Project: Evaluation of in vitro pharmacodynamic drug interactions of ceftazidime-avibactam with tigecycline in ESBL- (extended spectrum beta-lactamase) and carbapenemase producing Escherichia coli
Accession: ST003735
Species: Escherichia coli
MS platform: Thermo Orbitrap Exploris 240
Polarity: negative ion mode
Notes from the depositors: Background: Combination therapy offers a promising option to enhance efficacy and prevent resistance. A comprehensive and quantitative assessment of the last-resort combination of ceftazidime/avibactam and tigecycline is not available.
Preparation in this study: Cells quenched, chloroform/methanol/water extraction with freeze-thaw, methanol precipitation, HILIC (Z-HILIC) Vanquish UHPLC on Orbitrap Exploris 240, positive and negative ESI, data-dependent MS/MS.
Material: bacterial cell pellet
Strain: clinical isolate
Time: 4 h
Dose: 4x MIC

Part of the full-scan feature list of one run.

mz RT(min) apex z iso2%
171.068 1.80 4.2e5 - -
194.974 1.80 3.1e5 - -
159.068 1.80 2.3e5 - -
163.063 1.80 1.9e5 - -
173.084 1.80 1.8e5 - -
225.090 1.80 1.6e5 - -
204.935 1.80 1.5e5 - -
185.084 1.80 1.4e5 - -
239.105 1.80 8.6e4 - -
206.933 1.80 8.4e4 - -
73.031 1.80 7.9e4 - -
237.090 1.80 7.7e4 - -
109.041 1.81 8.1e5 - -
132.057 1.81 4.8e5 - -
145.052 1.81 4.7e5 - -
124.052 1.81 4.4e5 - -
107.036 1.81 3.5e5 - -
107.045 1.81 3.5e5 - -
130.041 1.81 3.3e5 - -
118.041 1.81 2.8e5 - -
131.036 1.81 2.6e5 - -
148.052 1.81 2.2e5 - -
123.057 1.81 2.1e5 - -
147.068 1.81 2.1e5 - -
105.046 1.81 1.9e5 - -
150.067 1.81 1.6e5 - -
138.067 1.81 1.4e5 - -
374.245 1.81 1.1e5 - -
233.105 1.82 3.7e5 1 -
181.018 1.82 7.6e4 - -
271.166 1.85 1.2e5 - -
157.124 1.86 9.5e5 - -
171.012 1.86 2.8e5 - -
166.051 1.86 8.9e4 - -
136.863 1.87 5.3e5 - -
267.092 1.87 1.6e5 1 -
187.098 1.88 2.9e5 1 -
277.156 1.88 1.4e5 1 -
214.145 1.88 1.2e5 - -
263.044 1.88 8.0e4 - -
253.218 1.89 1.3e6 1 -
227.202 1.89 7.6e5 1 -
235.122 1.89 1.4e5 - -
171.068 1.91 2.2e5 - -
194.974 1.91 1.6e5 - -
172.063 1.91 9.9e4 - -
61.988 1.92 1.6e6 - -
203.940 1.92 2.1e5 - -
159.068 1.92 1.3e5 - -
213.186 1.92 1.2e5 1 -
721.499 1.92 7.7e4 - -
141.017 1.93 1.0e6 - -
267.233 1.94 1.5e6 1 -
136.863 1.94 5.4e5 - -
282.252 1.94 3.0e5 1 -
284.268 1.94 2.0e5 - -
73.030 1.95 2.2e6 - -
378.217 1.95 2.4e5 1 38
239.202 1.95 8.0e4 - -
257.240 1.95 7.9e4 - -
106.041 1.96 1.3e6 - -
342.240 1.96 7.9e5 1 -
405.236 1.97 2.0e5 1 -
61.018 1.98 2.2e6 - -
132.868 1.99 2.3e6 - -
99.009 2.00 1.6e5 - -
180.037 2.00 7.6e4 - -
185.118 2.01 1.9e5 1 -
147.012 2.01 1.2e5 - -
145.087 2.04 1.1e5 - -
61.988 2.05 1.7e6 - -
179.038 2.05 1.6e5 - -
61.018 2.06 2.1e6 - -
281.249 2.06 1.5e6 - -
171.832 2.06 1.8e5 - -
277.156 2.06 1.8e5 1 -
156.912 2.06 1.1e5 - -
61.988 2.08 1.8e6 - -
148.052 2.10 1.1e5 - -
383.098 2.10 1.0e5 - -
157.124 2.11 7.4e5 - -
132.057 2.11 2.0e5 - -
410.117 2.11 1.7e5 - -
585.343 2.11 1.7e5 - -
130.041 2.11 1.4e5 - -
347.121 2.11 1.4e5 - -
109.041 2.12 4.2e5 - -
143.072 2.12 3.6e5 1 -
124.052 2.12 3.0e5 - -
107.036 2.12 2.9e5 - -
123.057 2.12 1.3e5 - -
65.999 2.12 1.2e5 - -
159.068 2.12 1.1e5 - -
131.036 2.12 1.1e5 - -
105.046 2.12 1.0e5 - -
686.973 2.12 8.3e4 - -
271.130 2.15 1.4e5 - -
227.984 2.15 1.0e5 - -
275.011 2.15 9.8e4 - -
417.200 2.16 3.7e5 1 -
390.181 2.16 3.0e5 1 29
124.992 2.17 5.3e5 - -
136.863 2.17 4.9e5 - -
354.204 2.17 3.8e5 - -
213.090 2.17 1.1e5 - -
173.084 2.17 8.3e4 - -
248.080 2.17 7.9e4 - -
205.938 2.18 1.1e5 - -
194.974 2.20 1.4e5 - -
171.832 2.21 2.2e5 - -
130.041 2.21 1.1e5 - -
232.764 2.21 8.4e4 - -
165.023 2.22 1.8e5 - -
263.140 2.24 1.5e5 1 -
132.868 2.25 2.2e6 - -
157.124 2.25 6.4e5 - -
136.863 2.25 5.6e5 - -
126.953 2.25 1.7e5 - -
115.040 2.27 3.4e5 - -
61.988 2.28 1.9e6 - -
163.063 2.29 1.5e5 - -
110.036 2.29 1.3e5 - -
205.073 2.29 9.3e4 - -
173.083 2.29 8.2e4 - -
136.863 2.31 5.1e5 - -
255.990 2.31 1.2e5 - -
231.946 2.32 7.0e5 1 55
155.002 2.32 5.2e5 - -
61.988 2.33 2.1e6 - -
197.043 2.33 1.2e5 - -
235.941 2.33 9.9e4 - -
83.025 2.34 1.7e6 - -
109.041 2.34 8.7e5 - -
91.030 2.34 5.9e5 - -
145.052 2.34 5.0e5 - -
132.057 2.34 4.8e5 - -
107.045 2.34 4.3e5 - -
107.036 2.34 4.2e5 - -
124.052 2.34 3.9e5 - -
130.041 2.34 3.5e5 - -
92.026 2.34 2.8e5 - -
120.057 2.34 2.8e5 - -
133.052 2.34 2.7e5 - -
157.052 2.34 2.5e5 - -
186.079 2.34 2.4e5 - -
159.068 2.34 2.3e5 - -
131.037 2.34 2.3e5 - -
118.041 2.34 2.1e5 - -
148.052 2.34 2.0e5 - -
82.030 2.34 1.9e5 - -
123.057 2.34 1.9e5 - -
65.999 2.34 1.8e5 - -
147.068 2.34 1.8e5 - -
105.046 2.34 1.7e5 - -
122.036 2.34 1.5e5 - -
138.067 2.34 1.5e5 - -
144.057 2.34 1.5e5 - -
150.067 2.34 1.4e5 - -
121.052 2.34 1.2e5 - -
172.063 2.34 1.2e5 - -
104.026 2.34 1.1e5 - -
67.030 2.34 1.1e5 - -
177.078 2.34 1.0e5 - -
175.063 2.34 9.5e4 - -
146.073 2.34 9.3e4 - -
107.025 2.34 8.8e4 - -
162.068 2.34 7.8e4 - -
149.047 2.34 7.6e4 - -
233.105 2.35 1.3e5 - -
243.172 2.36 1.2e6 1 -
171.068 2.37 3.5e5 - -
194.974 2.37 3.0e5 - -
198.079 2.37 1.7e5 - -
213.090 2.37 1.6e5 - -
196.972 2.37 1.4e5 - -
204.935 2.37 1.3e5 - -
173.084 2.37 1.2e5 - -
225.090 2.37 1.1e5 - -
210.079 2.37 1.0e5 - -
200.094 2.37 1.0e5 - -
334.178 2.37 8.5e4 - -
212.094 2.37 8.5e4 - -
206.933 2.37 7.6e4 - -
106.041 2.38 1.1e6 - -
131.072 2.40 8.8e5 - -
372.161 2.40 2.0e5 1 -
408.137 2.40 1.2e5 1 34
61.988 2.41 2.3e6 - -
329.085 2.41 6.8e5 1 -
435.156 2.41 1.6e5 1 -
312.095 2.42 1.2e6 1 -
398.169 2.42 9.2e4 - -
266.090 2.43 1.3e6 1 -
309.170 2.44 7.9e4 - -
117.997 2.45 8.2e4 - -
82.954 2.47 5.3e5 - -
84.951 2.47 1.5e5 - -
424.150 2.47 1.1e5 - -
109.041 2.48 4.0e5 - -
132.057 2.48 1.8e5 - -
